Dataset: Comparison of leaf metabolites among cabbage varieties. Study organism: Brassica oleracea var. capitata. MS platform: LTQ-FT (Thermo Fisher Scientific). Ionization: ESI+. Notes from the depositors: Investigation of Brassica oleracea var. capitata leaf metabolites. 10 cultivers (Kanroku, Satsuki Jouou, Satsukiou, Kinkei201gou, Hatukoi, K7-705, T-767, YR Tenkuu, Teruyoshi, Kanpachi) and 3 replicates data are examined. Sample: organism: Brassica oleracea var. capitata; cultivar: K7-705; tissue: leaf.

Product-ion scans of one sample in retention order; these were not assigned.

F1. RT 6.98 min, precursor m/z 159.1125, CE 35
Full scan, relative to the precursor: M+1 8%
m/e, RelativeIntensity (%)
142.088, 9.5
141.070, 100.0
131.045, 11.5
127.113, 11.2
117.149, 5.6
115.119, 6.3

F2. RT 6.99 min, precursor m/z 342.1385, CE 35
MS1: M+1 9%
m/e, RelativeIntensity (%)
325.009, 7.7
324.177, 10.2
323.371, 10.0
322.191, 4.4
309.896, 100.0
274.006, 69.9
213.120, 7.7
180.125, 4.0
144.153, 26.3

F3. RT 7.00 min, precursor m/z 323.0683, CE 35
m/e, RelativeIntensity (%)
314.816, 74.1
314.179, 16.8
304.912, 11.5
286.205, 7.4
279.083, 5.9
276.743, 8.0
260.924, 10.4
259.173, 11.5
130.100, 100.0

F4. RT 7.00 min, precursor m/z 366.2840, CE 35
m/e, RelativeIntensity (%)
249.043, 100.0
237.138, 5.6
172.961, 6.2

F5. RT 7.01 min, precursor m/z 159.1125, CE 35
m/e, RelativeIntensity (%)
142.154, 9.4
141.091, 100.0
131.030, 12.4
127.061, 5.8
113.030, 4.2

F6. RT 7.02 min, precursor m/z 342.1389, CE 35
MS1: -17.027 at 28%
m/e, RelativeIntensity (%)
325.035, 4.2
324.361, 6.9
323.728, 9.3
310.049, 66.0
274.053, 38.2
118.145, 100.0

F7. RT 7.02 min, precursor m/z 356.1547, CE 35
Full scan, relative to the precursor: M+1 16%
m/e, RelativeIntensity (%)
338.734, 45.3
337.901, 100.0
314.188, 47.3
313.301, 22.6
311.009, 33.0
310.127, 17.3
285.810, 17.4
269.015, 24.7
268.104, 23.4
239.089, 56.0
236.112, 18.6
203.001, 20.2
194.193, 22.3
188.190, 17.1

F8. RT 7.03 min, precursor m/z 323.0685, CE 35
m/e, RelativeIntensity (%)
314.677, 100.0
305.021, 8.2
292.253, 5.2
279.000, 6.9
276.702, 6.5
261.140, 6.9
259.241, 6.2
130.157, 96.6

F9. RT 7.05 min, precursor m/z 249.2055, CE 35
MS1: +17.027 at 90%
m/e, RelativeIntensity (%)
230.920, 10.3
174.967, 7.5
173.102, 100.0
118.077, 8.1
117.030, 12.5
115.103, 38.7
101.124, 7.9

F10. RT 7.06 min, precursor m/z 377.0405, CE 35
m/e, RelativeIntensity (%)
309.037, 100.0
308.030, 33.5

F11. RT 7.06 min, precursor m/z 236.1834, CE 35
m/e, RelativeIntensity (%)
226.753, 53.8
226.145, 11.9
221.249, 24.7
219.156, 62.2
218.136, 100.0
206.124, 20.9
204.042, 34.1
200.103, 11.5
191.227, 15.2
190.027, 36.6
179.119, 22.7
166.172, 56.5
159.175, 17.8
122.095, 17.5

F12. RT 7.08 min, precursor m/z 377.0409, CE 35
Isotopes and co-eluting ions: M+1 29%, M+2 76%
m/e, RelativeIntensity (%)
308.988, 100.0
308.025, 35.7

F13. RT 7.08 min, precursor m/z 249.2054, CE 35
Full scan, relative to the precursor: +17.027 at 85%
m/e, RelativeIntensity (%)
231.086, 12.1
174.901, 7.6
173.172, 100.0
117.130, 17.4
115.016, 42.7
101.098, 7.4

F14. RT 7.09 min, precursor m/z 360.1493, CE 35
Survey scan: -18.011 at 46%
m/e, RelativeIntensity (%)
343.025, 74.7
342.143, 39.4
324.957, 100.0
324.288, 40.4
306.785, 6.6
288.852, 18.1
276.702, 4.9
270.156, 4.9
258.758, 4.2
213.032, 11.3
179.913, 9.5
166.108, 6.0
163.023, 9.5
145.134, 4.8

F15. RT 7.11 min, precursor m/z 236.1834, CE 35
m/e, RelativeIntensity (%)
227.077, 26.7
225.197, 16.3
219.165, 34.7
218.101, 100.0
208.138, 10.9
204.101, 11.2
191.801, 7.4
190.226, 21.9
179.800, 64.6
176.048, 51.5
166.045, 63.7
163.818, 5.8
158.986, 17.3
156.148, 13.2

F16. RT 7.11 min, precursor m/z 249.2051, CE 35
m/e, RelativeIntensity (%)
230.975, 12.7
175.059, 8.8
173.026, 100.0
118.091, 6.5
117.047, 13.5
115.104, 34.7
101.033, 5.8

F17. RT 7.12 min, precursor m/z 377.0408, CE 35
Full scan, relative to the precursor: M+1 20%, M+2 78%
m/e, RelativeIntensity (%)
309.097, 100.0
308.139, 41.4

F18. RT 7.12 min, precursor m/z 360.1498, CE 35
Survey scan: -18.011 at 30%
m/e, RelativeIntensity (%)
342.943, 49.9
342.064, 19.6
324.938, 100.0
324.061, 19.1
306.908, 8.9
288.869, 15.6
270.124, 4.6
185.229, 4.6
180.028, 8.4
162.936, 4.8

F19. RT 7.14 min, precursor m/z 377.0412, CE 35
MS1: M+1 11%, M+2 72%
m/e, RelativeIntensity (%)
308.968, 100.0
307.996, 32.2

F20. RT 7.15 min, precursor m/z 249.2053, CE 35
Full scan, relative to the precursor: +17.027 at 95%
m/e, RelativeIntensity (%)
231.122, 15.2
188.971, 4.6
175.011, 5.5
173.137, 100.0
117.012, 15.2
115.053, 30.6

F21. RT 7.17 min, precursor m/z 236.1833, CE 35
m/e, RelativeIntensity (%)
227.100, 31.2
219.064, 18.9
218.034, 69.9
204.093, 55.1
194.944, 31.0
190.015, 43.5
180.201, 67.1
178.992, 10.8
176.087, 29.3
166.093, 100.0
159.198, 28.7
155.987, 9.1
152.099, 11.0
148.921, 9.5

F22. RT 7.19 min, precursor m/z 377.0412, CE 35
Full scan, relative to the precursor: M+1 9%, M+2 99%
m/e, RelativeIntensity (%)
308.987, 100.0
308.013, 38.7

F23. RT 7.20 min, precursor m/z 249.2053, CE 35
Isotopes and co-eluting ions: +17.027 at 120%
m/e, RelativeIntensity (%)
231.050, 8.6
175.042, 5.4
173.011, 100.0
117.107, 11.0
115.128, 27.7

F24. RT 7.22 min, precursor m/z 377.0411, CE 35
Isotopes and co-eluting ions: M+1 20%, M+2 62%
m/e, RelativeIntensity (%)
308.957, 100.0
307.927, 31.1

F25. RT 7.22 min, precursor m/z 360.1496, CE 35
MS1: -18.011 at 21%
m/e, RelativeIntensity (%)
342.920, 39.4
342.182, 21.4
324.761, 100.0
307.100, 11.2
306.362, 4.4
288.959, 12.8
276.260, 4.5
259.056, 6.6
198.050, 4.2
180.119, 5.8
162.926, 6.1

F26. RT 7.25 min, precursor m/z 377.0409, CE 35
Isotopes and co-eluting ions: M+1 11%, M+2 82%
m/e, RelativeIntensity (%)
309.033, 100.0
308.042, 28.7

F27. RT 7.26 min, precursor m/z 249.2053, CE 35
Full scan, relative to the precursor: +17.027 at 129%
m/e, RelativeIntensity (%)
231.009, 9.0
174.946, 7.2
173.005, 100.0
115.052, 34.7

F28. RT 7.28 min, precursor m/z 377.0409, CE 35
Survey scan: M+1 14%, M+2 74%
m/e, RelativeIntensity (%)
308.974, 100.0
307.945, 33.4

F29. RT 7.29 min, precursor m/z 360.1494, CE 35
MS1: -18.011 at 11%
m/e, RelativeIntensity (%)
342.814, 59.2
342.180, 17.4
340.907, 5.5
325.014, 100.0
324.388, 33.9
306.805, 14.1
289.197, 10.9
276.236, 4.5
198.104, 7.8
180.043, 7.6
163.071, 5.8
144.857, 4.2

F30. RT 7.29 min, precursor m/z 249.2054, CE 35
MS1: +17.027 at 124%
m/e, RelativeIntensity (%)
231.013, 7.1
174.984, 7.4
173.019, 100.0
117.094, 12.3
115.069, 31.8
101.096, 4.9

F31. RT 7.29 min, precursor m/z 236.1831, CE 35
m/e, RelativeIntensity (%)
86.123, 100.0

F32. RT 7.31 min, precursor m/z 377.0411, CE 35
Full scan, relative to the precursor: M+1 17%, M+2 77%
m/e, RelativeIntensity (%)
308.957, 100.0
307.972, 30.2

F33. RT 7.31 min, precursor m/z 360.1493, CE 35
m/e, RelativeIntensity (%)
342.933, 38.1
342.169, 11.5
324.755, 100.0
306.872, 14.5
198.240, 7.0
180.067, 8.3
163.002, 5.0
127.008, 5.1

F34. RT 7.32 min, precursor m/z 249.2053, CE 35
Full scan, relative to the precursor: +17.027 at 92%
m/e, RelativeIntensity (%)
231.055, 8.0
174.899, 5.8
172.993, 100.0
117.009, 13.8
115.037, 31.5

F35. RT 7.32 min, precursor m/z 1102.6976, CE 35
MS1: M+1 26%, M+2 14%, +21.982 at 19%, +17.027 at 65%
m/e, RelativeIntensity (%)
1084.586, 33.8
1083.631, 17.5
1044.490, 17.2
1043.768, 6.4
892.440, 10.7
891.553, 7.4
666.214, 70.5
665.259, 100.0
648.374, 17.1
647.214, 25.1
608.411, 8.5
607.349, 7.1
486.192, 16.7
485.250, 15.9

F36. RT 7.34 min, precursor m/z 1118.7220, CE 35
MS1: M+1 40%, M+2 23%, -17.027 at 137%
m/e, RelativeIntensity (%)
1091.909, 82.2
667.060, 61.2
648.333, 100.0

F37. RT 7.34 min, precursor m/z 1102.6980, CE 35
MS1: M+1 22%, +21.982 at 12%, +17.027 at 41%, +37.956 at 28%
m/e, RelativeIntensity (%)
1084.611, 37.5
1083.893, 15.8
1044.191, 31.3
892.290, 7.9
666.264, 100.0
665.255, 79.5
648.302, 28.5
647.215, 30.6
608.388, 8.3
607.315, 8.1
504.336, 7.1
486.318, 18.5
485.436, 25.8
339.124, 7.3

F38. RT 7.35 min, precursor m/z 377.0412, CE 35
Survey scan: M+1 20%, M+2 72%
m/e, RelativeIntensity (%)
308.955, 100.0
307.968, 34.3

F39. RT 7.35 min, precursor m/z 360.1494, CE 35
m/e, RelativeIntensity (%)
342.835, 38.7
341.961, 18.4
324.864, 100.0
323.971, 12.2
306.836, 6.5
288.998, 12.0
198.119, 5.0
163.063, 5.9
145.049, 6.1

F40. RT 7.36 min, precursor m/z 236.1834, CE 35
m/e, RelativeIntensity (%)
218.975, 36.0
218.219, 73.6
216.055, 17.6
203.878, 22.2
195.077, 14.4
192.161, 7.3
188.210, 6.3
176.119, 54.7
172.191, 100.0
166.112, 71.1
159.150, 6.7
121.879, 6.3
101.936, 8.2

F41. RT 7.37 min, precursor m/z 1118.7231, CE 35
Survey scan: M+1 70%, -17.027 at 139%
m/e, RelativeIntensity (%)
1099.813, 100.0
1060.323, 32.0
1008.363, 33.2
956.607, 62.1
924.983, 81.6
666.517, 26.0
339.190, 83.1

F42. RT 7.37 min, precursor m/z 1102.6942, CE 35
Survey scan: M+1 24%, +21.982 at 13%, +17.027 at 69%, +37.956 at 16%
m/e, RelativeIntensity (%)
1084.708, 39.6
1083.673, 13.9
1044.445, 30.8
989.496, 6.4
971.423, 6.9
892.255, 10.7
666.382, 100.0
665.260, 83.3
648.303, 27.0
647.283, 22.3
607.282, 9.7
486.270, 22.1
485.254, 21.8
339.322, 7.7

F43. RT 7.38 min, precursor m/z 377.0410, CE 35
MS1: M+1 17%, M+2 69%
m/e, RelativeIntensity (%)
309.010, 100.0
308.152, 46.2

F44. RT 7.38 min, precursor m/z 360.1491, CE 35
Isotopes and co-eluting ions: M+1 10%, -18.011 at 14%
m/e, RelativeIntensity (%)
342.731, 62.2
324.837, 100.0
324.197, 14.6
288.902, 15.6
276.833, 5.6
258.891, 4.1
198.163, 11.1
180.153, 14.3
163.051, 5.1

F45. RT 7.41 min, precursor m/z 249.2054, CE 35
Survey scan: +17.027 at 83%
m/e, RelativeIntensity (%)
231.017, 12.7
175.154, 6.7
172.981, 100.0
117.104, 11.5
115.158, 27.1

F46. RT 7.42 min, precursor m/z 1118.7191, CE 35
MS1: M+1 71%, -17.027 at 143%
m/e, RelativeIntensity (%)
1091.581, 68.7
647.227, 99.9
483.431, 100.0

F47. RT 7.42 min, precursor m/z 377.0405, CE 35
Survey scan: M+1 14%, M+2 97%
m/e, RelativeIntensity (%)
308.955, 100.0
307.916, 32.5

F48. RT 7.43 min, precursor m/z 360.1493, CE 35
m/e, RelativeIntensity (%)
342.935, 53.9
342.183, 15.4
324.827, 100.0
307.042, 4.4
306.280, 4.1
288.916, 11.0
276.979, 5.4
163.003, 10.2

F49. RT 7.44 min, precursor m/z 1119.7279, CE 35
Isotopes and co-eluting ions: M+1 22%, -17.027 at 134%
m/e, RelativeIntensity (%)
875.501, 59.5
829.217, 100.0
759.028, 41.0
661.493, 32.2

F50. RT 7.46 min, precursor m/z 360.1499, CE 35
m/e, RelativeIntensity (%)
342.867, 56.1
342.210, 10.4
324.830, 100.0
307.127, 4.9
306.314, 10.0
289.108, 5.5
276.731, 9.0
198.213, 5.9
179.896, 6.0

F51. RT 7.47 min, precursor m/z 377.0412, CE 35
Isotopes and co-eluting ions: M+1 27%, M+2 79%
m/e, RelativeIntensity (%)
309.029, 100.0
308.113, 36.4

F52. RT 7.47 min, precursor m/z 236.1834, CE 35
m/e, RelativeIntensity (%)
87.100, 100.0

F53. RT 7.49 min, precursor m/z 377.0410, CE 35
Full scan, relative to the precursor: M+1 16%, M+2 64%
m/e, RelativeIntensity (%)
308.960, 100.0
307.977, 31.7

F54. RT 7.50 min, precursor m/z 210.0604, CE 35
m/e, RelativeIntensity (%)
192.889, 100.0
174.952, 6.1

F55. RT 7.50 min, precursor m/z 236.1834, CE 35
m/e, RelativeIntensity (%)
218.110, 100.0
207.951, 7.6
200.201, 6.4
195.195, 6.9
192.105, 10.6
190.037, 11.9
180.070, 95.5
175.913, 18.1
172.225, 63.9
166.143, 58.8
158.940, 47.3

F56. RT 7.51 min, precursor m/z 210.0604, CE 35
m/e, RelativeIntensity (%)
192.925, 100.0
174.985, 6.0

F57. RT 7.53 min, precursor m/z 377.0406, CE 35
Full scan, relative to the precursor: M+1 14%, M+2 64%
m/e, RelativeIntensity (%)
308.983, 100.0
308.022, 36.4

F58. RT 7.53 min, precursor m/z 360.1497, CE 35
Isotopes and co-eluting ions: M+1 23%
m/e, RelativeIntensity (%)
345.108, 4.3
342.746, 100.0
341.851, 6.6
341.155, 5.1
325.152, 97.9
323.200, 7.2
306.937, 15.9
288.945, 32.6
276.732, 13.7
180.175, 10.1
163.006, 18.3
145.193, 5.3
127.056, 13.8

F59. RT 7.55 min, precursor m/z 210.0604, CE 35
m/e, RelativeIntensity (%)
192.915, 100.0
174.953, 6.5

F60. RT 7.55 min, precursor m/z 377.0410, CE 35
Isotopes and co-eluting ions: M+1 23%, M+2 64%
m/e, RelativeIntensity (%)
308.934, 100.0
307.952, 33.4

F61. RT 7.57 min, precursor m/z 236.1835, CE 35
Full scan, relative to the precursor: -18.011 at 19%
m/e, RelativeIntensity (%)
87.122, 100.0

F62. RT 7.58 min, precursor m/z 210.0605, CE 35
m/e, RelativeIntensity (%)
192.891, 100.0
175.000, 6.3

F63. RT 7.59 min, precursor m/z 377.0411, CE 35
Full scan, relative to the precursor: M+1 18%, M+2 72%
m/e, RelativeIntensity (%)
308.997, 100.0
307.981, 31.1

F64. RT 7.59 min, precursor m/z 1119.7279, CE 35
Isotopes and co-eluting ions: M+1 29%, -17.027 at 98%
m/e, RelativeIntensity (%)
1086.971, 52.4
504.072, 100.0

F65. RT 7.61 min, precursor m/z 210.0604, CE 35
m/e, RelativeIntensity (%)
192.961, 100.0
175.098, 5.7

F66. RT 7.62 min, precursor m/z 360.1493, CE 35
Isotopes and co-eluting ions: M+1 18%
m/e, RelativeIntensity (%)
342.818, 53.4
342.122, 7.9
332.229, 5.9
324.734, 100.0
307.024, 9.4
306.171, 5.0
289.048, 8.7
198.060, 4.6

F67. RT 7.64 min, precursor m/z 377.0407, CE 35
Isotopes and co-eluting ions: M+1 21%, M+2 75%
m/e, RelativeIntensity (%)
309.025, 100.0
307.996, 31.4

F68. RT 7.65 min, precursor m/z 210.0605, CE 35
m/e, RelativeIntensity (%)
192.890, 100.0
174.973, 6.7

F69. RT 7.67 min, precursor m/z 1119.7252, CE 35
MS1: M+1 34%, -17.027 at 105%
m/e, RelativeIntensity (%)
666.539, 100.0

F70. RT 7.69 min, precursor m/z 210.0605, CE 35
m/e, RelativeIntensity (%)
192.928, 100.0
175.034, 5.4

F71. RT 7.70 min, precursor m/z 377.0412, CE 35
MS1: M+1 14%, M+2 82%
m/e, RelativeIntensity (%)
308.976, 100.0
307.998, 29.0

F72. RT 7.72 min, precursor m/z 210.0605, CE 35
m/e, RelativeIntensity (%)
192.901, 100.0
174.952, 5.3

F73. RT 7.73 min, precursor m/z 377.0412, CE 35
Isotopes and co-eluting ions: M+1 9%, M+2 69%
m/e, RelativeIntensity (%)
308.964, 100.0
307.961, 30.4

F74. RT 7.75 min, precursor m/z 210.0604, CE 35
m/e, RelativeIntensity (%)
192.920, 100.0
175.026, 6.0

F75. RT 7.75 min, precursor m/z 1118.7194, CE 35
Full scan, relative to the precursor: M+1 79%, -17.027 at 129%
m/e, RelativeIntensity (%)
1059.743, 100.0

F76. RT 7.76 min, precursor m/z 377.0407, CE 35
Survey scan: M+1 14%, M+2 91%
m/e, RelativeIntensity (%)
308.964, 100.0
307.967, 32.7

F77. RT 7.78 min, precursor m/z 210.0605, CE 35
m/e, RelativeIntensity (%)
192.899, 100.0
175.012, 5.6

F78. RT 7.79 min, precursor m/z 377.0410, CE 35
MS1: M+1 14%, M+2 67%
m/e, RelativeIntensity (%)
308.964, 100.0
307.969, 29.1

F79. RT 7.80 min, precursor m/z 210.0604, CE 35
m/e, RelativeIntensity (%)
192.934, 100.0
174.975, 5.7

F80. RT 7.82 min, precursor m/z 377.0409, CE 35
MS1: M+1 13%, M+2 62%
m/e, RelativeIntensity (%)
308.981, 100.0
307.974, 32.4

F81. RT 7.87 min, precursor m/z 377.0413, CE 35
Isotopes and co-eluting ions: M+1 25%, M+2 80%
m/e, RelativeIntensity (%)
308.980, 100.0
308.002, 27.9

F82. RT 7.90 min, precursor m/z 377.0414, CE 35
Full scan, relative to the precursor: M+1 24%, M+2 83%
m/e, RelativeIntensity (%)
308.971, 100.0
307.998, 33.5

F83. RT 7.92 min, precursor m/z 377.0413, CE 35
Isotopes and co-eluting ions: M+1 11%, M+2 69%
m/e, RelativeIntensity (%)
308.947, 100.0
307.974, 30.9

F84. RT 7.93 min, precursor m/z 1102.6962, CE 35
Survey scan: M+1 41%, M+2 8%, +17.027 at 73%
m/e, RelativeIntensity (%)
1084.719, 29.6
1083.678, 19.6
1044.400, 15.9
1043.527, 13.3
892.427, 10.7
666.394, 59.8
665.286, 100.0
648.349, 14.8
647.267, 33.8
607.247, 9.9
504.297, 6.4
486.215, 15.5
485.299, 26.0
339.130, 10.8

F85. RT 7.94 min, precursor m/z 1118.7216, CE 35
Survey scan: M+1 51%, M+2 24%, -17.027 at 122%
m/e, RelativeIntensity (%)
972.317, 78.1
877.505, 100.0

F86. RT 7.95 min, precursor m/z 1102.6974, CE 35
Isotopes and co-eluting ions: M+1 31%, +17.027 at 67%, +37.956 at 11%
m/e, RelativeIntensity (%)
1084.667, 31.4
1083.604, 14.5
1044.516, 16.2
1043.501, 8.0
971.521, 7.8
892.309, 13.8
666.304, 63.1
665.283, 100.0
648.245, 21.6
647.225, 27.6
608.327, 6.6
607.274, 7.9
486.244, 18.6
485.268, 23.5

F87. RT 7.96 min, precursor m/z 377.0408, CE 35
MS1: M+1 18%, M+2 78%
m/e, RelativeIntensity (%)
309.104, 100.0
308.137, 37.4

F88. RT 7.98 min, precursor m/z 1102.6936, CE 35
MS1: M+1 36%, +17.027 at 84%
m/e, RelativeIntensity (%)
1084.675, 32.5
1083.591, 16.9
1044.386, 14.3
1043.442, 11.8
892.332, 11.7
891.469, 9.0
666.259, 59.8
665.261, 100.0
648.420, 20.0
647.295, 34.8
607.238, 8.7
486.382, 21.5
485.337, 20.5
339.104, 8.3

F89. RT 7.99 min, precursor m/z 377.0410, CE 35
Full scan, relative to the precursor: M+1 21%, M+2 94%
m/e, RelativeIntensity (%)
309.023, 100.0
308.046, 29.4

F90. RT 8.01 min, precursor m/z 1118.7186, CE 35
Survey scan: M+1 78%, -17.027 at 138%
m/e, RelativeIntensity (%)
1091.532, 59.7
1087.109, 100.0

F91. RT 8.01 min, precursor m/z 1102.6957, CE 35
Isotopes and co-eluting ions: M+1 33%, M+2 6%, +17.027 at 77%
m/e, RelativeIntensity (%)
1084.591, 39.3
1083.568, 18.3
1044.413, 20.9
1043.459, 12.1
971.488, 8.0
892.311, 10.0
666.268, 79.7
665.251, 100.0
648.350, 23.3
647.210, 29.4
607.296, 9.6
486.236, 17.9
485.262, 20.4
339.063, 7.3
